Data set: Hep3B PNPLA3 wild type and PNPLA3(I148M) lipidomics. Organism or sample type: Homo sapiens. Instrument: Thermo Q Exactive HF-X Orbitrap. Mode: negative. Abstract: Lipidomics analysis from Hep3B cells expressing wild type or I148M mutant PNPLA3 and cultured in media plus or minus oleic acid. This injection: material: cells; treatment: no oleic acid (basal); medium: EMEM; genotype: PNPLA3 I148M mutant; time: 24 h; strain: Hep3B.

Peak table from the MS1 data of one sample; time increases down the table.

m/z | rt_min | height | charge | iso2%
868.6886 | 16.28 | 1.6e5 | 1 | -
830.6743 | 16.28 | 1.1e5 | - | -
606.5832 | 16.28 | 7.1e4 | - | -
792.6145 | 16.28 | 6.2e4 | - | -
1197.6120 | 16.28 | 4.2e4 | 1 | -
1039.6440 | 16.28 | 3.9e4 | - | -
704.6204 | 16.29 | 3.1e5 | 1 | 10
772.6073 | 16.29 | 2.6e5 | 1 | -
994.6540 | 16.29 | 1.4e5 | 1 | -
642.5600 | 16.29 | 9.5e4 | - | -
669.5793 | 16.29 | 8.4e4 | 1 | -
643.5625 | 16.29 | 6.4e4 | - | -
971.6555 | 16.29 | 5.0e4 | - | -
710.6277 | 16.31 | 1.2e5 | 1 | -
894.6200 | 16.31 | 1.1e5 | 1 | -
987.6334 | 16.31 | 1.0e5 | - | -
778.6142 | 16.31 | 9.4e4 | 1 | -
847.6480 | 16.31 | 6.7e4 | 1 | 60
941.6371 | 16.31 | 4.5e4 | - | -
645.4479 | 16.31 | 3.7e4 | - | -
1191.5951 | 16.31 | 3.7e4 | - | -
1061.6374 | 16.32 | 1.4e5 | 1 | -
1055.6208 | 16.32 | 6.0e4 | 1 | -
269.2122 | 16.32 | 4.9e4 | - | -
874.6653 | 16.32 | 4.9e4 | - | -
797.6555 | 16.34 | 2.9e5 | 1 | -
993.6507 | 16.34 | 2.5e5 | - | -
752.6020 | 16.34 | 8.6e4 | - | -
737.5802 | 16.34 | 7.4e4 | - | -
634.5781 | 16.34 | 6.4e4 | - | -
1123.6078 | 16.34 | 6.0e4 | 1 | -
942.6464 | 16.34 | 4.6e4 | - | -
920.6376 | 16.34 | 3.9e4 | - | -
831.5895 | 16.34 | 3.6e4 | - | -
844.6076 | 16.35 | 3.6e5 | 1 | 20
734.5923 | 16.35 | 8.5e4 | - | -
666.6045 | 16.35 | 8.5e4 | - | -
1129.6250 | 16.35 | 8.1e4 | 1 | -
988.7304 | 16.35 | 5.9e4 | - | -
928.6774 | 16.35 | 5.6e4 | - | -
988.6368 | 16.35 | 5.2e4 | 1 | -
983.8403 | 16.37 | 1.2e5 | 1 | 24
1051.8268 | 16.37 | 1.2e5 | 1 | 29
1102.7242 | 16.37 | 4.9e4 | 1 | -
1221.8202 | 16.40 | 1.0e5 | 1 | -
850.6335 | 16.40 | 6.7e4 | 1 | -
1316.7679 | 16.41 | 1.9e5 | 1 | 28
629.4427 | 16.41 | 6.8e4 | - | -
1384.7544 | 16.41 | 6.7e4 | 1 | -
567.5362 | 16.41 | 3.9e4 | - | -
779.5522 | 16.41 | 3.8e4 | - | -
1134.7870 | 16.43 | 2.2e5 | 1 | 24
830.6070 | 16.43 | 2.1e5 | 1 | -
1170.7656 | 16.43 | 1.3e5 | 1 | 56
812.6192 | 16.43 | 6.3e4 | - | -
1310.7494 | 16.43 | 5.5e4 | 1 | -
1197.7842 | 16.43 | 5.2e4 | 1 | -
750.5862 | 16.43 | 3.7e4 | - | -
481.3323 | 16.44 | 9.4e4 | 1 | -
1264.7519 | 16.44 | 5.8e4 | 1 | -
682.5948 | 16.44 | 4.1e4 | - | -
760.6084 | 16.46 | 3.2e5 | 1 | -
978.6468 | 16.46 | 3.7e4 | 1 | -
803.5634 | 16.46 | 3.6e4 | - | -
910.6599 | 16.47 | 3.6e5 | 1 | 27
248.8871 | 16.47 | 3.9e4 | - | -
668.5765 | 16.49 | 1.6e5 | 1 | 45
632.5987 | 16.49 | 1.5e5 | 1 | -
796.6683 | 16.49 | 1.1e5 | - | -
753.5320 | 16.49 | 6.2e4 | - | -
685.5440 | 16.49 | 5.2e4 | 1 | -
871.6920 | 16.50 | 3.4e5 | - | -
874.7008 | 16.50 | 3.4e5 | 1 | 12
695.5955 | 16.50 | 1.2e5 | 1 | -
898.6994 | 16.50 | 1.1e5 | 1 | -
828.6944 | 16.50 | 4.5e4 | - | -
939.6799 | 16.50 | 4.3e4 | - | -
229.9055 | 16.50 | 3.7e4 | - | -
485.4197 | 16.52 | 3.8e4 | - | -
1165.7663 | 16.53 | 8.2e4 | 1 | -
1291.8617 | 16.53 | 6.4e4 | 1 | -
730.5767 | 16.56 | 9.9e4 | 1 | -
776.6030 | 16.56 | 8.2e4 | - | -
708.6153 | 16.56 | 5.9e4 | - | -
348.9541 | 16.56 | 4.5e4 | - | -
824.6180 | 16.59 | 2.4e5 | 1 | 23
720.5884 | 16.59 | 3.8e4 | - | -
756.5916 | 16.60 | 3.0e5 | 1 | -
1614.3678 | 16.60 | 3.8e4 | - | -
624.5932 | 16.62 | 1.3e5 | 1 | -
786.6016 | 16.62 | 1.1e5 | - | -
229.1443 | 16.62 | 4.0e4 | - | -
848.6165 | 16.63 | 2.7e5 | 1 | -
728.6417 | 16.63 | 2.0e5 | 1 | -
675.4958 | 16.63 | 4.3e4 | - | -
796.6294 | 16.65 | 2.5e5 | - | -
666.6041 | 16.65 | 2.2e5 | 1 | -
1340.2425 | 16.65 | 9.5e4 | - | -
692.9505 | 16.65 | 8.1e4 | - | -
1397.8874 | 16.65 | 7.6e4 | 1 | -
214.3991 | 16.66 | 1.2e5 | - | -
778.6580 | 16.66 | 1.1e5 | - | -
1086.7283 | 16.66 | 9.7e4 | 1 | -
692.2733 | 16.66 | 7.1e4 | - | -
718.6143 | 16.66 | 6.7e4 | - | -
874.6552 | 16.66 | 5.5e4 | - | -
895.6646 | 16.66 | 5.5e4 | - | -
760.9881 | 16.66 | 4.7e4 | - | -
754.5314 | 16.66 | 4.5e4 | - | -
760.2126 | 16.66 | 4.5e4 | - | -
1332.2165 | 16.66 | 3.8e4 | - | -
722.5915 | 16.68 | 1.1e5 | - | -
214.3958 | 16.68 | 1.1e5 | - | -
654.6050 | 16.68 | 9.9e4 | 1 | -
972.7362 | 16.68 | 9.7e4 | - | -
787.6057 | 16.68 | 7.1e4 | - | -
302.8320 | 16.68 | 4.3e4 | - | -
1210.8042 | 16.69 | 4.3e4 | - | -
874.5940 | 16.71 | 5.6e4 | - | -
858.6267 | 16.71 | 4.7e4 | - | -
248.8868 | 16.71 | 3.7e4 | - | -
836.6172 | 16.72 | 3.2e5 | 1 | 22
778.6377 | 16.72 | 6.3e4 | - | -
868.6869 | 16.72 | 6.2e4 | - | -
1117.6255 | 16.72 | 5.6e4 | - | -
315.2539 | 16.72 | 3.9e4 | - | -
826.6775 | 16.74 | 3.2e5 | 1 | 16
940.6704 | 16.74 | 2.5e5 | 1 | -
991.9028 | 16.74 | 1.3e5 | 1 | -
1059.8905 | 16.74 | 1.2e5 | 1 | -
862.6561 | 16.74 | 1.1e5 | 1 | 53
1001.8417 | 16.74 | 7.3e4 | 1 | -
1125.8475 | 16.74 | 5.3e4 | 1 | -
248.9450 | 16.74 | 4.5e4 | - | -
1008.6600 | 16.74 | 4.5e4 | - | -
797.6540 | 16.74 | 4.1e4 | - | -
785.6526 | 16.75 | 1.6e5 | - | -
719.5864 | 16.75 | 9.0e4 | - | -
723.5936 | 16.75 | 6.2e4 | - | -
732.5918 | 16.75 | 5.7e4 | - | -
889.6739 | 16.75 | 5.4e4 | - | -
896.6370 | 16.75 | 5.3e4 | 1 | -
242.9945 | 16.75 | 3.7e4 | - | -
816.6087 | 16.75 | 3.6e4 | - | -
758.6070 | 16.77 | 1.3e5 | 1 | -
1182.8113 | 16.78 | 9.5e4 | 1 | -
786.6583 | 16.80 | 7.2e4 | - | -
913.6633 | 16.81 | 3.4e5 | 1 | 19
981.6505 | 16.81 | 1.2e5 | 1 | -
1049.6381 | 16.81 | 6.8e4 | 1 | -
275.0763 | 16.81 | 5.6e4 | - | -
656.8851 | 16.81 | 4.2e4 | - | -
975.6329 | 16.81 | 3.7e4 | - | -
780.5821 | 16.83 | 3.6e5 | 1 | 12
950.6915 | 16.83 | 9.2e4 | 1 | -
752.6419 | 16.83 | 6.6e4 | - | -
640.5811 | 16.83 | 5.5e4 | - | -
348.9541 | 16.83 | 5.2e4 | - | -
741.6522 | 16.84 | 8.8e4 | - | -
766.5385 | 16.84 | 4.2e4 | 1 | -
661.6169 | 16.84 | 3.7e4 | - | -
718.6362 | 16.86 | 3.5e5 | 1 | 11
809.6398 | 16.86 | 1.1e5 | 1 | -
850.6341 | 16.86 | 6.3e4 | - | -
536.8842 | 16.86 | 4.0e4 | - | -
786.6251 | 16.88 | 3.1e5 | 1 | 11
1057.7485 | 16.88 | 1.5e5 | - | -
1083.7634 | 16.88 | 1.3e5 | 1 | 27
1044.8574 | 16.88 | 4.5e4 | 1 | -
708.6084 | 16.88 | 4.0e4 | - | -
758.6461 | 16.88 | 3.7e4 | - | -
728.6425 | 16.89 | 4.5e4 | - | -
764.6066 | 16.89 | 4.2e4 | - | -
824.6186 | 16.91 | 9.6e4 | - | -
894.6197 | 16.91 | 3.7e4 | - | -
748.6079 | 16.94 | 3.4e5 | 1 | 14
1058.7519 | 16.94 | 9.0e4 | - | -
796.6302 | 16.94 | 4.2e4 | - | -
680.6201 | 16.95 | 3.0e5 | 1 | -
1194.8100 | 16.95 | 1.4e5 | 1 | 26
774.6237 | 16.95 | 4.4e4 | - | -
706.6362 | 16.97 | 5.0e4 | - | -
843.5929 | 17.00 | 9.7e4 | - | -
385.9386 | 17.00 | 4.8e4 | - | -
812.5845 | 17.00 | 4.6e4 | - | -
1096.8569 | 17.01 | 1.2e5 | - | -
496.4818 | 17.01 | 8.6e4 | - | -
710.6498 | 17.01 | 5.8e4 | - | -
942.6206 | 17.01 | 5.4e4 | - | -
847.6630 | 17.03 | 3.4e5 | 1 | 38
992.6631 | 17.03 | 2.7e5 | 1 | 25
1060.6496 | 17.03 | 1.1e5 | 1 | -
344.9790 | 17.03 | 8.0e4 | - | -
942.7248 | 17.03 | 7.0e4 | - | -
986.6472 | 17.03 | 6.5e4 | - | -
274.9768 | 17.03 | 4.5e4 | - | -
1688.3853 | 17.03 | 4.4e4 | - | -
214.3970 | 17.04 | 1.1e5 | - | -
970.6671 | 17.04 | 8.8e4 | 1 | -
685.5059 | 17.04 | 8.2e4 | - | -
473.2829 | 17.04 | 6.4e4 | - | -
713.5373 | 17.04 | 6.1e4 | - | -
244.9005 | 17.04 | 5.4e4 | - | -
203.9406 | 17.04 | 4.8e4 | - | -
498.1534 | 17.04 | 4.4e4 | - | -
757.6461 | 17.04 | 4.2e4 | - | -
485.4199 | 17.04 | 4.1e4 | - | -
265.1478 | 17.04 | 4.1e4 | - | -
440.4191 | 17.04 | 4.0e4 | - | -
766.6179 | 17.06 | 2.6e5 | 1 | -
228.9055 | 17.06 | 2.5e5 | - | -
698.6310 | 17.06 | 2.1e5 | 1 | -
514.8932 | 17.06 | 1.1e5 | - | -
510.4972 | 17.06 | 1.1e5 | - | -
1411.9043 | 17.06 | 1.0e5 | 1 | -
983.7319 | 17.06 | 9.5e4 | 1 | -
778.6116 | 17.06 | 8.4e4 | 1 | -
1010.7522 | 17.06 | 7.1e4 | - | -
726.5431 | 17.06 | 4.8e4 | - | -
556.8807 | 17.06 | 3.9e4 | - | -
921.6807 | 17.06 | 3.8e4 | - | -
778.6551 | 17.07 | 1.1e5 | 1 | -
1330.2117 | 17.07 | 8.6e4 | - | -
771.6395 | 17.07 | 8.6e4 | 1 | 53
582.8806 | 17.07 | 7.6e4 | - | -
953.6945 | 17.07 | 6.9e4 | - | -
648.4686 | 17.07 | 6.2e4 | - | -
567.5362 | 17.07 | 5.0e4 | - | -
302.8305 | 17.07 | 4.0e4 | - | -
297.1529 | 17.08 | 1.1e5 | - | -
1017.8376 | 17.08 | 4.6e4 | - | -
329.2334 | 17.08 | 4.1e4 | - | -
367.9064 | 17.08 | 4.0e4 | - | -
520.9100 | 17.10 | 1.6e5 | - | -
1009.7478 | 17.10 | 9.4e4 | - | -
368.9615 | 17.11 | 8.4e4 | - | -
920.6756 | 17.11 | 6.1e4 | - | -
716.6169 | 17.11 | 4.3e4 | - | -
858.6789 | 17.13 | 1.8e5 | - | -
747.6155 | 17.13 | 1.7e5 | - | -
719.5858 | 17.13 | 1.1e5 | - | -
1224.8203 | 17.13 | 5.7e4 | - | -
242.9944 | 17.13 | 5.3e4 | - | -
721.5868 | 17.16 | 3.8e4 | - | -
723.6260 | 17.19 | 7.5e4 | 1 | -
736.6120 | 17.20 | 2.7e5 | 1 | -
668.6203 | 17.20 | 2.7e5 | 1 | 12
762.6011 | 17.20 | 2.1e5 | 1 | 17
696.6073 | 17.20 | 8.3e4 | 1 | 27
848.6917 | 17.20 | 4.3e4 | - | -
658.5911 | 17.20 | 4.0e4 | - | -
781.6078 | 17.22 | 9.8e4 | - | -
888.6706 | 17.23 | 2.6e5 | - | -
882.7035 | 17.23 | 4.4e4 | - | -
833.6120 | 17.23 | 3.9e4 | - | -
249.0339 | 17.23 | 3.7e4 | - | -
918.6191 | 17.25 | 2.2e5 | 1 | 25
986.6067 | 17.25 | 8.5e4 | 1 | -
872.6384 | 17.26 | 9.6e4 | 1 | -
229.1442 | 17.26 | 3.9e4 | - | -
876.6454 | 17.28 | 3.1e5 | 1 | 21
678.5487 | 17.28 | 5.4e4 | - | -
812.5857 | 17.28 | 4.4e4 | - | -
816.6084 | 17.28 | 4.0e4 | - | -
1028.8660 | 17.30 | 2.7e5 | 1 | 22
1001.8416 | 17.30 | 1.2e5 | 1 | 63
859.7886 | 17.30 | 1.0e5 | 1 | -
890.6690 | 17.30 | 9.5e4 | - | -
859.7693 | 17.30 | 9.0e4 | - | -
990.6536 | 17.30 | 7.8e4 | 1 | -
1125.8482 | 17.30 | 6.6e4 | 1 | -
917.6502 | 17.30 | 5.8e4 | - | -
1126.6273 | 17.30 | 5.1e4 | - | -
870.7041 | 17.30 | 5.0e4 | - | -
1079.6280 | 17.30 | 4.6e4 | 1 | -
1059.8894 | 17.31 | 2.1e5 | 1 | 21
914.6867 | 17.31 | 2.0e5 | 1 | 24
778.6376 | 17.31 | 7.2e4 | - | -
860.1712 | 17.31 | 4.2e4 | - | -
991.9018 | 17.33 | 1.9e5 | 1 | 26
896.6759 | 17.33 | 1.5e5 | 1 | 28
820.6451 | 17.33 | 1.1e5 | 1 | -
985.6364 | 17.33 | 5.4e4 | - | -
945.7274 | 17.33 | 5.0e4 | - | -
750.5302 | 17.33 | 3.8e4 | - | -
658.4779 | 17.33 | 3.7e4 | - | -
780.6343 | 17.34 | 3.0e5 | 1 | -
712.6462 | 17.34 | 2.4e5 | 1 | -
1063.6539 | 17.34 | 2.0e5 | 1 | 20
1131.6408 | 17.34 | 1.2e5 | 1 | 26
1057.6369 | 17.34 | 8.3e4 | 1 | -
524.5130 | 17.34 | 7.5e4 | - | -
911.7059 | 17.34 | 5.5e4 | 1 | -
1261.5955 | 17.34 | 4.7e4 | - | -
859.2137 | 17.34 | 3.8e4 | - | -
860.1359 | 17.34 | 3.7e4 | - | -
1208.8251 | 17.35 | 2.5e5 | 1 | 27
989.6499 | 17.35 | 1.4e5 | - | -
732.6133 | 17.35 | 1.3e5 | 1 | -
868.6057 | 17.35 | 8.5e4 | 1 | -
943.6527 | 17.35 | 8.4e4 | 1 | -
1674.3804 | 17.35 | 7.9e4 | 1 | 52
1199.6282 | 17.35 | 7.7e4 | - | -
973.6707 | 17.35 | 6.8e4 | 1 | 47
1193.6097 | 17.35 | 5.9e4 | 1 | -
513.4513 | 17.35 | 5.2e4 | - | -
485.4198 | 17.35 | 4.2e4 | - | -
1007.8971 | 17.35 | 3.9e4 | 1 | -
986.7575 | 17.35 | 3.9e4 | - | -
664.6252 | 17.37 | 2.5e5 | 1 | -
889.6742 | 17.37 | 1.4e5 | - | -
849.6621 | 17.37 | 1.2e5 | - | -
863.7039 | 17.37 | 8.8e4 | - | -
1012.6490 | 17.37 | 5.1e4 | - | -
1011.6405 | 17.37 | 4.6e4 | - | -
860.1530 | 17.37 | 4.6e4 | 1 | -
946.7334 | 17.37 | 4.0e4 | - | -
509.4937 | 17.38 | 2.7e5 | - | -
1125.6226 | 17.38 | 9.3e4 | - | -
876.6834 | 17.38 | 6.1e4 | - | -
964.7019 | 17.38 | 5.4e4 | - | -
922.6906 | 17.38 | 3.9e4 | - | -
634.6142 | 17.40 | 2.5e5 | 1 | -
794.5966 | 17.40 | 9.2e4 | 1 | 38
1041.6587 | 17.40 | 5.4e4 | - | -
894.6205 | 17.40 | 4.7e4 | - | -
741.5687 | 17.40 | 4.1e4 | - | -
1267.6153 | 17.40 | 4.0e4 | - | -
826.6337 | 17.41 | 3.6e5 | 1 | 12
697.6103 | 17.41 | 2.9e5 | 1 | 17
710.6272 | 17.41 | 1.7e5 | 1 | -
778.6158 | 17.41 | 1.4e5 | 1 | -
668.6206 | 17.41 | 1.2e5 | 1 | -
891.6709 | 17.41 | 4.1e4 | - | -
1075.8843 | 17.41 | 3.6e4 | - | -
863.6581 | 17.43 | 5.8e4 | - | -
1200.6311 | 17.43 | 3.8e4 | - | -
1300.0934 | 17.46 | 3.6e4 | - | -
1378.1083 | 17.48 | 1.6e5 | 1 | 41
662.6098 | 17.48 | 8.6e4 | 1 | -
1290.1530 | 17.48 | 4.5e4 | 1 | -
297.0591 | 17.48 | 4.0e4 | - | -
764.6035 | 17.49 | 5.5e4 | - | -
870.7042 | 17.50 | 2.8e5 | 1 | 15
938.6884 | 17.52 | 8.0e4 | 1 | -
678.6409 | 17.55 | 2.6e5 | 1 | 14
862.6544 | 17.56 | 7.7e4 | - | -
1046.7730 | 17.56 | 4.9e4 | 1 | -
723.6274 | 17.59 | 5.8e4 | 1 | -
696.6076 | 17.59 | 5.7e4 | - | -
248.9450 | 17.59 | 4.7e4 | - | -
852.6492 | 17.61 | 2.5e5 | 1 | -
814.6365 | 17.62 | 8.7e4 | 1 | -
784.6228 | 17.64 | 1.4e5 | 1 | -
834.6289 | 17.64 | 5.3e4 | - | -
737.6419 | 17.65 | 1.2e5 | 1 | -
710.6219 | 17.65 | 1.2e5 | - | -
900.7158 | 17.65 | 7.4e4 | 1 | -
674.6454 | 17.65 | 4.1e4 | - | -
652.6253 | 17.69 | 3.5e5 | 1 | -
720.6136 | 17.69 | 2.2e5 | 1 | -
1085.7794 | 17.69 | 8.9e4 | 1 | 29
712.6245 | 17.69 | 5.8e4 | - | -
866.6648 | 17.70 | 1.2e5 | 1 | 20
845.6022 | 17.70 | 3.6e4 | - | -
682.6365 | 17.73 | 1.9e5 | 1 | -
750.6244 | 17.73 | 1.7e5 | 1 | -
985.7484 | 17.73 | 1.7e5 | 1 | 31
864.6492 | 17.73 | 6.3e4 | 1 | -
786.6376 | 17.76 | 7.3e4 | 1 | -
1011.7640 | 17.78 | 3.3e5 | 1 | 33
1037.7792 | 17.78 | 2.0e5 | 1 | 25
760.6225 | 17.78 | 3.6e4 | - | -
778.6374 | 17.81 | 5.7e4 | - | -
241.9960 | 17.83 | 1.1e5 | - | -
878.6646 | 17.83 | 5.2e4 | - | -
855.6662 | 17.83 | 3.8e4 | - | -
668.6127 | 17.84 | 8.8e4 | - | -
280.9829 | 17.84 | 6.5e4 | - | -
326.1875 | 17.84 | 5.3e4 | - | -
206.9420 | 17.84 | 5.1e4 | - | -
468.8965 | 17.84 | 4.0e4 | - | -
1367.9027 | 17.84 | 3.9e4 | 1 | -
1344.2728 | 17.86 | 2.0e5 | 1 | -
780.6718 | 17.86 | 1.8e5 | 1 | -
1334.2428 | 17.86 | 1.2e5 | 1 | -
514.8929 | 17.86 | 7.6e4 | - | -
203.9406 | 17.86 | 7.5e4 | - | -
230.9313 | 17.86 | 7.2e4 | - | -
227.0921 | 17.86 | 5.8e4 | - | -
248.8877 | 17.86 | 5.3e4 | - | -
707.6116 | 17.86 | 5.0e4 | - | -
348.9541 | 17.86 | 4.9e4 | - | -
436.9491 | 17.86 | 4.7e4 | - | -
295.2277 | 17.86 | 4.6e4 | - | -
530.3093 | 17.86 | 4.0e4 | - | -
214.3973 | 17.87 | 1.5e5 | - | -
1394.9197 | 17.87 | 1.1e5 | - | -
234.9292 | 17.87 | 1.0e5 | - | -
852.6493 | 17.87 | 6.4e4 | - | -
